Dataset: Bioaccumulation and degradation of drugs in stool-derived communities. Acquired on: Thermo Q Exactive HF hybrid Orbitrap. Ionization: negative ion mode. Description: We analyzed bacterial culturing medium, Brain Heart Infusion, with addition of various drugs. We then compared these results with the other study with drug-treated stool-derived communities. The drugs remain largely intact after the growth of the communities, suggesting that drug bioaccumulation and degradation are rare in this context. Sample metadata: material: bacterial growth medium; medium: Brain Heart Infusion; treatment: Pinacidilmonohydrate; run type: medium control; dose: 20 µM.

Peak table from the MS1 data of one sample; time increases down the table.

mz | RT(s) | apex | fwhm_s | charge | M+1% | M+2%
487.210 | 181 | 1.7e5 | 3 | 2 | 59 | -
513.124 | 181 | 1.7e5 | 3 | - | - | -
620.218 | 181 | 1.4e5 | 2 | - | - | -
549.217 | 182 | 1.5e6 | 3 | 1 | 22 | 5
260.137 | 182 | 6.0e5 | 3 | - | - | -
301.163 | 182 | 6.0e5 | 3 | 1 | 10 | -
273.157 | 182 | 5.1e5 | 3 | 1 | 14 | -
395.241 | 182 | 4.7e5 | 2 | 1 | 31 | -
477.148 | 182 | 1.6e5 | 3 | - | - | -
616.296 | 182 | 1.3e5 | 3 | - | - | -
259.141 | 182 | 9.3e5 | 2 | 1 | 10 | -
333.060 | 182 | 7.9e5 | 2 | - | - | -
288.132 | 182 | 5.1e5 | 3 | - | - | -
589.280 | 182 | 3.2e5 | 3 | 2 | 66 | -
184.001 | 182 | 2.6e5 | 3 | - | - | -
287.148 | 182 | 2.5e5 | 3 | - | - | -
405.127 | 182 | 2.0e5 | 4 | - | - | -
333.178 | 182 | 1.9e5 | 3 | - | - | -
352.108 | 182 | 1.6e5 | 2 | - | - | -
854.778 | 182 | 1.6e5 | 2 | 2 | 84 | -
242.115 | 182 | 1.6e5 | 2 | - | - | -
569.684 | 182 | 1.3e5 | 4 | 2 | 52 | -
402.200 | 183 | 9.6e5 | 2 | 1 | 15 | -
621.201 | 183 | 5.7e5 | 2 | 1 | 28 | -
361.173 | 183 | 3.3e5 | 2 | 1 | 22 | -
360.189 | 183 | 2.4e5 | 2 | - | - | -
304.034 | 183 | 1.7e5 | 2 | - | - | -
307.151 | 183 | 1.5e6 | 4 | 1 | 14 | 3
549.181 | 183 | 5.3e5 | 2 | 1 | 24 | -
515.320 | 183 | 4.8e5 | 2 | 1 | 26 | -
388.184 | 183 | 3.0e5 | 2 | - | - | -
389.168 | 183 | 3.0e5 | 2 | - | - | -
564.180 | 183 | 2.4e5 | 2 | - | - | -
606.076 | 183 | 2.3e5 | 2 | - | - | -
116.071 | 183 | 1.2e6 | 5 | - | - | -
347.157 | 183 | 5.3e5 | 2 | - | - | -
578.689 | 183 | 5.0e5 | 3 | 2 | 48 | -
324.037 | 183 | 3.8e5 | 2 | - | - | -
375.152 | 183 | 2.4e5 | 2 | - | - | -
338.067 | 183 | 1.9e5 | 2 | - | - | -
95.024 | 183 | 1.5e5 | 39 | - | - | -
458.077 | 183 | 1.5e5 | 2 | - | - | -
113.936 | 184 | 7.6e5 | 2 | - | - | -
344.040 | 184 | 3.9e5 | 2 | - | - | -
195.859 | 184 | 1.7e5 | 2 | - | - | -
291.794 | 184 | 1.4e5 | 2 | - | - | -
158.978 | 185 | 1.2e6 | 3 | 1 | 11 | 12
210.904 | 185 | 1.0e6 | 2 | - | - | -
196.923 | 185 | 8.4e5 | 2 | - | - | -
97.959 | 185 | 4.0e5 | 2 | - | - | -
288.987 | 185 | 3.7e5 | 2 | - | - | -
79.956 | 185 | 2.2e5 | 2 | - | - | -
164.934 | 185 | 1.6e5 | 2 | - | - | -
89.024 | 185 | 4.8e5 | 5 | - | - | -
190.973 | 185 | 4.6e5 | 4 | - | - | -
356.990 | 185 | 2.7e5 | 2 | - | - | -
196.885 | 185 | 2.6e5 | 2 | - | - | -
216.909 | 185 | 2.2e5 | 3 | - | - | -
174.937 | 185 | 1.4e5 | 2 | - | - | -
259.023 | 185 | 5.8e5 | 2 | - | - | -
282.157 | 185 | 5.5e5 | 4 | 1 | 11 | -
421.076 | 185 | 3.7e5 | 3 | 1 | 17 | -
191.031 | 185 | 1.5e5 | 25 | - | - | -
350.103 | 186 | 6.0e5 | 3 | 1 | 12 | -
273.193 | 186 | 4.7e5 | 3 | - | - | -
458.030 | 186 | 1.5e5 | 2 | 2 | 40 | -
301.199 | 186 | 3.2e5 | 3 | - | - | -
618.673 | 186 | 3.0e5 | 3 | 2 | 76 | -
489.055 | 186 | 1.4e5 | 3 | 1 | 24 | -
457.538 | 187 | 2.7e5 | 2 | - | - | -
530.295 | 187 | 2.2e5 | 3 | 1 | 22 | -
477.541 | 188 | 2.7e5 | 2 | 2 | 32 | -
457.047 | 188 | 1.3e5 | 2 | - | - | -
96.969 | 188 | 1.4e6 | 2 | - | - | -
477.050 | 188 | 3.3e5 | 2 | 1 | 13 | -
111.008 | 189 | 1.3e6 | 2 | - | - | -
190.967 | 189 | 2.7e5 | 2 | - | - | -
497.053 | 189 | 1.9e5 | 3 | 2 | 38 | -
89.024 | 189 | 4.6e5 | 3 | - | - | -
87.008 | 189 | 3.3e5 | 2 | - | - | -
191.009 | 189 | 2.8e5 | 7 | - | - | -
111.008 | 190 | 1.4e6 | 2 | - | - | -
116.071 | 190 | 1.2e6 | 14 | - | - | -
191.069 | 190 | 6.7e5 | 12 | - | - | -
190.972 | 191 | 6.8e5 | 7 | - | - | -
87.008 | 191 | 3.1e5 | 3 | - | - | -
112.963 | 191 | 1.4e5 | 7 | - | - | -
191.065 | 192 | 4.4e5 | 3 | - | - | -
146.938 | 192 | 6.8e5 | 8 | - | - | -
96.969 | 192 | 1.6e6 | 3 | - | - | -
116.928 | 192 | 8.9e5 | 3 | - | - | -
118.050 | 193 | 5.8e5 | 9 | - | - | -
96.969 | 194 | 1.5e6 | 2 | - | - | -
187.941 | 194 | 2.6e5 | 23 | - | - | -
116.928 | 195 | 1.1e6 | 1 | - | - | -
231.932 | 195 | 1.3e6 | 24 | - | - | -
89.024 | 195 | 5.0e5 | 2 | - | - | -
190.969 | 195 | 4.3e5 | 2 | - | - | -
191.065 | 195 | 3.6e5 | 2 | - | - | -
87.008 | 195 | 3.0e5 | 20 | - | - | -
232.931 | 195 | 1.4e5 | 22 | - | - | -
293.049 | 196 | 1.4e5 | 21 | - | - | -
124.040 | 196 | 2.6e5 | 20 | - | - | -
96.969 | 197 | 1.4e6 | 2 | - | - | -
174.956 | 198 | 1.5e6 | 15 | 1 | 4 | -
112.962 | 198 | 1.3e5 | 2 | - | - | -
242.944 | 198 | 1.4e5 | 19 | - | - | -
68.995 | 199 | 8.1e5 | 6 | - | - | -
75.008 | 199 | 1.6e5 | 15 | - | - | -
96.969 | 199 | 1.4e6 | 5 | - | - | -
68.995 | 202 | 8.4e5 | 2 | - | - | -
111.008 | 202 | 6.0e5 | 4 | - | - | -
89.024 | 202 | 5.7e5 | 28 | - | - | -
117.019 | 202 | 3.8e5 | 10 | 1 | 7 | -
180.973 | 202 | 3.4e5 | 15 | - | - | -
289.937 | 202 | 2.0e5 | 21 | - | - | -
115.920 | 203 | 3.9e5 | 2 | - | - | -
191.065 | 203 | 2.3e5 | 2 | - | - | -
190.968 | 203 | 2.3e5 | 3 | - | - | -
116.928 | 204 | 1.4e6 | 9 | - | - | -
115.920 | 206 | 7.2e5 | 3 | - | - | -
96.969 | 206 | 1.3e6 | 6 | - | - | -
190.969 | 206 | 2.0e5 | 3 | - | - | -
191.066 | 206 | 2.0e5 | 3 | - | - | -
119.034 | 207 | 2.5e5 | 11 | - | - | -
118.050 | 207 | 5.1e5 | 8 | - | - | -
100.933 | 208 | 9.7e5 | 4 | - | - | -
104.034 | 208 | 2.3e5 | 12 | - | - | -
134.894 | 209 | 3.2e5 | 4 | - | - | -
100.933 | 210 | 1.4e6 | 2 | - | - | -
118.050 | 210 | 5.0e5 | 3 | - | - | -
273.943 | 210 | 1.8e5 | 26 | - | - | -
191.066 | 210 | 1.7e5 | 3 | - | - | -
290.945 | 210 | 1.3e5 | 21 | - | - | -
171.910 | 210 | 3.7e5 | 18 | - | - | -
88.040 | 210 | 2.7e5 | 2 | - | - | -
68.995 | 211 | 9.7e5 | 22 | - | - | -
190.970 | 211 | 1.5e5 | 4 | - | - | -
100.933 | 213 | 1.6e6 | 2 | - | - | -
144.923 | 213 | 9.8e5 | 7 | - | - | -
113.006 | 213 | 1.9e5 | 7 | - | - | -
118.050 | 213 | 4.4e5 | 1 | - | - | -
96.969 | 214 | 1.2e6 | 5 | - | - | -
196.894 | 214 | 3.0e5 | 38 | - | - | -
173.926 | 214 | 4.7e5 | 45 | - | - | -
312.927 | 214 | 1.3e5 | 31 | - | - | -
99.925 | 215 | 3.2e5 | 24 | - | - | -
144.923 | 215 | 1.1e6 | 4 | 1 | 2 | 2
111.008 | 217 | 2.4e5 | 2 | - | - | -
88.040 | 217 | 2.9e5 | 7 | - | - | -
61.988 | 217 | 7.1e5 | 2 | - | - | -
100.933 | 218 | 1.5e6 | 2 | - | - | -
96.969 | 218 | 1.1e6 | 2 | - | - | -
115.920 | 218 | 1.5e6 | 2 | - | - | -
144.923 | 218 | 9.8e5 | 3 | - | - | -
299.919 | 219 | 2.1e5 | 27 | - | - | -
111.008 | 219 | 2.0e5 | 2 | - | - | -
114.933 | 219 | 1.8e5 | 21 | - | - | -
87.008 | 219 | 1.8e5 | 12 | - | - | -
96.969 | 219 | 9.6e5 | 2 | - | - | -
128.035 | 220 | 1.6e6 | 3 | - | - | -
113.007 | 220 | 1.8e5 | 5 | - | - | -
96.969 | 221 | 1.1e6 | 5 | - | - | -
111.008 | 221 | 2.1e5 | 8 | - | - | -
115.920 | 222 | 1.2e6 | 4 | - | - | -
197.963 | 222 | 5.5e5 | 22 | - | - | -
118.050 | 223 | 5.1e5 | 13 | - | - | -
116.071 | 224 | 1.3e6 | 13 | - | - | -
61.987 | 224 | 9.1e5 | 4 | - | - | -
146.965 | 224 | 7.2e5 | 22 | - | - | -
164.956 | 224 | 2.9e5 | 37 | - | - | -
68.995 | 224 | 7.5e5 | 2 | - | - | -
61.987 | 225 | 8.3e5 | 1 | - | - | -
112.964 | 226 | 1.5e5 | 4 | - | - | -
100.933 | 226 | 1.2e6 | 3 | - | - | -
61.987 | 227 | 8.8e5 | 2 | - | - | -
112.962 | 227 | 1.6e5 | 2 | - | - | -
115.920 | 227 | 1.5e6 | 2 | - | - | -
100.933 | 227 | 1.3e6 | 1 | - | - | -
144.923 | 227 | 9.3e5 | 8 | - | - | -
